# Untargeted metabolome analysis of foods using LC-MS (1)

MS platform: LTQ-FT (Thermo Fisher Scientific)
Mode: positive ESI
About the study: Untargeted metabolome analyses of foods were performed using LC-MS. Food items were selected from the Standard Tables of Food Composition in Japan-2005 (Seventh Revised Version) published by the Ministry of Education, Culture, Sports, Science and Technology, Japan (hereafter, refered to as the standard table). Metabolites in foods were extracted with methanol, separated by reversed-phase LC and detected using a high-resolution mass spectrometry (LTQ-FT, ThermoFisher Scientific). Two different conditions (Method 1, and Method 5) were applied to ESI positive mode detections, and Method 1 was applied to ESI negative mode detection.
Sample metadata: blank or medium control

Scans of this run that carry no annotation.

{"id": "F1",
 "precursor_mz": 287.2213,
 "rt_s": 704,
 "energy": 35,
 "masses": [121.0750,162.9514,174.9223,188.9347,199.0277,201.1549,223.0028,225.2746,230.9348,233.0243,243.0665,245.7823,255.1464,259.2431,269.1855,284.9138],
 "heights": [7.6,13.3,18.1,9.4,33.5,9.6,22.6,10.8,19.2,5.3,29.3,19.9,17.6,14.8,100.0,7.9]}

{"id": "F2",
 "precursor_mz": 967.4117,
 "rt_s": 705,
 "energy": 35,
 "masses": [266.0343,926.9476,938.8195],
 "heights": [100.0,13.2,79.0]}

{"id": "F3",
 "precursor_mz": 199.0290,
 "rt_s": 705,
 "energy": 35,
 "masses": [80.9631,82.0977,87.9736,92.9125,94.0039,95.0483,97.0981,97.9121,98.9657,107.1090,109.0928,110.8907,114.0170,121.0536,124.0993,128.1269,139.1509,153.0352,154.1653,162.9542,177.9471,181.0822],
 "heights": [10.4,38.5,8.9,8.0,12.1,36.6,41.5,25.4,14.4,49.7,8.8,63.7,23.8,75.3,13.6,38.1,19.3,20.4,10.7,58.7,11.7,100.0]}

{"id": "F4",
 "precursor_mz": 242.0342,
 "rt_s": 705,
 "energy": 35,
 "masses": [91.1022,143.0485,153.8179,156.9376,195.9584,200.8693,206.0445,210.0970,212.1732,213.2594,213.9577,223.8367,232.7554],
 "heights": [3.9,4.0,4.6,3.6,3.1,100.0,6.3,10.4,6.0,21.4,5.8,36.3,6.0]}

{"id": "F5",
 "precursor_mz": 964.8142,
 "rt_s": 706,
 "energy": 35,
 "masses": [947.5521],
 "heights": [100.0]}

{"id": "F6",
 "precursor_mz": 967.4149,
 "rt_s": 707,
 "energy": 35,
 "masses": [449.5233,684.4526,911.3044,925.7413,928.9383,958.9815],
 "heights": [7.8,10.2,55.3,15.8,23.0,100.0]}

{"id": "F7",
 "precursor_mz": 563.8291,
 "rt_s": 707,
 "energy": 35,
 "masses": [283.1031,371.3695,462.3506,493.0110,518.3860,527.9174,544.2089,544.9228,545.9986],
 "heights": [66.9,95.6,56.5,18.2,69.5,30.2,100.0,86.7,65.1]}

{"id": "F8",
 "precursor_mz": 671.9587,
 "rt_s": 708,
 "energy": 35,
 "masses": [254.2295,593.1010,643.6054,663.7095],
 "heights": [74.6,43.3,92.0,100.0]}

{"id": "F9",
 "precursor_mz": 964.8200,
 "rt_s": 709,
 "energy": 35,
 "masses": [565.5299,834.8064],
 "heights": [41.9,100.0]}

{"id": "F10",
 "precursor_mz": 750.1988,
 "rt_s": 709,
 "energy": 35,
 "masses": [498.9041,628.3321,668.3104,714.3638],
 "heights": [16.6,33.3,100.0,23.0]}

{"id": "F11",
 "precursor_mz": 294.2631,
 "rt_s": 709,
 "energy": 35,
 "masses": [238.0981,249.0803,252.8825,276.0335],
 "heights": [3.8,100.0,9.3,7.3]}

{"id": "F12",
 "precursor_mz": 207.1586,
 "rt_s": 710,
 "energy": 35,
 "masses": [119.0150,122.9993,133.0405,144.8999,148.9442,151.0127,161.0458,189.2169,192.0305],
 "heights": [5.3,3.2,79.3,100.0,3.4,73.9,11.5,32.1,5.9]}

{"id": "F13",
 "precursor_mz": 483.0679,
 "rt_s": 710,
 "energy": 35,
 "masses": [283.3423,327.2002,437.0803,441.5385,453.3096,456.2735,464.5690,465.3935,466.6512],
 "heights": [23.8,20.2,47.8,39.4,93.7,12.1,100.0,28.3,27.3]}

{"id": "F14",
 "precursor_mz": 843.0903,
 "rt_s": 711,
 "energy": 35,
 "masses": [639.7675,758.7748,795.8929,821.2468,828.8055],
 "heights": [51.9,31.1,20.6,100.0,17.4]}

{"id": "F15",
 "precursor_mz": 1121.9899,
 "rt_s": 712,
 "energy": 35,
 "masses": [554.0933,653.9575,667.3728,746.2142,767.1546,778.2949,790.0927,878.2262,879.2240,890.1138,896.4276,970.1349,990.1224,991.0366,1049.4337,1095.0494,1113.2518],
 "heights": [4.0,5.0,9.9,7.9,18.1,28.2,18.3,29.4,11.0,41.4,4.5,6.4,100.0,15.9,4.7,13.6,4.6]}

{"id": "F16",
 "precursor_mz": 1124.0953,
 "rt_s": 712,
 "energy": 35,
 "masses": [307.1125,551.8146,679.3019,759.0867,868.8606,1051.4109,1097.1943,1101.3459],
 "heights": [91.2,23.0,100.0,35.9,27.6,17.0,78.2,77.6]}

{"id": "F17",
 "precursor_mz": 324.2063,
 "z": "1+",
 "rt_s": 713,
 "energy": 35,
 "masses": [212.0725,268.1201],
 "heights": [3.0,100.0]}

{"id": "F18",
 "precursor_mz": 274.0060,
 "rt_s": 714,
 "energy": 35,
 "masses": [80.9895,123.1458,138.1524,147.1096,149.1159,157.0131,158.8855,190.0407,200.1074,201.2200,203.1488,217.2060,217.8358,228.1623,231.0626,232.8081,237.2255,238.2791,255.2228,257.1659],
 "heights": [8.3,4.9,15.5,6.4,7.8,8.8,5.3,4.7,3.5,18.4,19.7,8.7,4.6,5.4,39.1,29.8,5.2,7.9,100.0,13.6]}

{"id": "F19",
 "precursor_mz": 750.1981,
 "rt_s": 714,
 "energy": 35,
 "masses": [622.9901,670.4418,713.8488,731.7035,732.4883],
 "heights": [100.0,30.2,41.2,26.9,33.6]}

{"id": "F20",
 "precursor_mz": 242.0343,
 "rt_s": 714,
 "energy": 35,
 "masses": [144.1649,196.1616,198.9979,200.8215,205.9143,213.9590,220.8679,224.1530],
 "heights": [4.2,9.3,8.9,100.0,14.6,7.0,22.8,5.9]}

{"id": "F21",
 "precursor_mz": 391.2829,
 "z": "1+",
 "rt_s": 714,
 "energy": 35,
 "masses": [149.0852,149.9638,166.9476,167.8443,175.0286,260.0948,265.2256,279.8699,282.3477,304.3569,318.9287,322.1486,332.8708],
 "heights": [85.6,31.6,34.8,36.9,8.3,16.4,5.3,100.0,5.1,10.8,9.0,10.1,16.7]}

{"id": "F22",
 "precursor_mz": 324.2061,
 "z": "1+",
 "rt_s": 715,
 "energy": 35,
 "masses": [268.1307],
 "heights": [100.0]}

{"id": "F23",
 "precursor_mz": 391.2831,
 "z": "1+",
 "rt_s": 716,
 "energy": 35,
 "masses": [121.1573,149.0307,149.9046,166.9128,167.8956,170.0961,175.1054,177.0494,192.1902,213.8297,279.1576,280.0760,309.7970,347.2145,348.7086,369.9177,373.7364,374.3373],
 "heights": [7.4,100.0,31.0,45.4,70.9,20.2,16.3,4.6,15.6,8.7,46.9,50.9,11.7,3.6,15.7,14.1,12.8,16.5]}

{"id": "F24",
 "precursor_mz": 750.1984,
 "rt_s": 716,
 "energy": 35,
 "masses": [560.8477,580.1093,706.4772,714.2248,721.7050,738.0109],
 "heights": [24.1,41.6,12.2,79.8,12.2,100.0]}

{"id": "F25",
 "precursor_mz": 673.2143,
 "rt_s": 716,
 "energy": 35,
 "masses": [634.3630,654.8154],
 "heights": [100.0,62.2]}

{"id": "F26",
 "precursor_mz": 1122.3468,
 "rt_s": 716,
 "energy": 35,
 "masses": [544.1935,552.3085,658.1199,666.1253,678.4014,767.0984,778.1744,779.1202,789.9005,878.1356,879.2174,890.1409,890.8785,899.9639,969.8051,990.1724,991.2208],
 "heights": [4.5,3.9,3.7,4.5,6.1,8.1,22.0,3.5,16.5,28.7,12.3,30.0,4.5,5.0,4.0,100.0,20.3]}

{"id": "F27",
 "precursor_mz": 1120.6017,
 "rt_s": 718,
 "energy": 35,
 "masses": [740.0503,778.4365,857.6534,878.2920,943.3293,957.0569,1034.6295,1076.2806],
 "heights": [22.5,22.4,100.0,68.3,11.0,41.4,25.7,19.8]}

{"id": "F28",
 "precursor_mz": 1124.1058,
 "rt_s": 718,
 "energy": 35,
 "masses": [769.1191,842.2863,843.5968,972.2357,983.5022,992.3466,997.4623,1060.4276,1110.4784,1114.2866],
 "heights": [22.5,51.4,41.4,13.1,100.0,40.3,36.6,63.1,49.5,53.7]}

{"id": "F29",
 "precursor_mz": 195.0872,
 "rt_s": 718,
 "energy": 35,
 "masses": [88.9169,138.0531,154.0038,183.8948],
 "heights": [9.3,100.0,9.1,6.2]}

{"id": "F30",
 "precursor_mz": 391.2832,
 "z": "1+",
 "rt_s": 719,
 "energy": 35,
 "masses": [148.8195,149.8881,166.8834,167.9788,174.0230,175.1186,259.9789,261.2832,270.9368,279.1331,279.9362,350.9527,355.8934,374.3636],
 "heights": [59.2,64.6,51.3,20.0,3.4,4.0,12.2,13.8,7.1,44.8,100.0,4.8,4.3,15.3]}
